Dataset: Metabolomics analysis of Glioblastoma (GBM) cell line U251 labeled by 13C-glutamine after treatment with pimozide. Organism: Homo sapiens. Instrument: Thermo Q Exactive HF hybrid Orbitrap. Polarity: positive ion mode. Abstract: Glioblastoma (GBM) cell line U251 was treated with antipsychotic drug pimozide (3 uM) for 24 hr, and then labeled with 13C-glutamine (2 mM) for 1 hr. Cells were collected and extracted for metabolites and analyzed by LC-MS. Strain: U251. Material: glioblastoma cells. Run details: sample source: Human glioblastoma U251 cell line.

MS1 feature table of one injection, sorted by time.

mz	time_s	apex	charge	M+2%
156.138	798	8.1e5	-	-
114.066	798	3.0e5	-	-
253.141	799	5.0e5	1	-
155.106	799	2.8e5	1	-
61.028	800	4.5e5	-	-
213.112	800	4.2e5	-	-
589.621	800	2.6e5	-	-
588.953	801	4.9e5	3	-
372.222	801	3.4e5	1	-
476.306	801	8.8e5	1	5
69.045	803	2.7e5	-	-
61.028	803	3.7e5	-	-
312.201	803	5.3e5	-	-
307.753	803	2.2e5	1	-
269.136	804	2.6e5	-	-
614.498	804	1.4e5	-	-
199.130	804	3.0e5	-	-
74.096	806	2.9e5	-	-
69.045	807	2.8e5	-	-
123.117	807	1.8e5	-	-
215.138	807	8.5e5	1	-
255.132	807	3.2e5	1	-
342.211	807	2.8e5	1	-
233.149	807	3.6e5	-	-
69.045	813	2.9e5	-	-
185.117	813	1.9e5	-	-
326.216	814	2.4e5	1	-
247.165	815	1.3e5	-	-
340.195	816	5.0e5	-	-
260.149	817	3.3e5	-	-
271.115	819	4.4e5	1	-
499.803	819	1.7e5	2	-
204.123	819	2.9e5	-	-
295.114	820	1.7e5	-	-
292.175	822	1.6e5	-	-
283.115	822	2.3e5	-	-
313.162	822	1.4e5	1	-
170.096	822	2.1e5	-	-
520.332	822	5.9e5	1	6
278.159	822	2.0e5	-	-
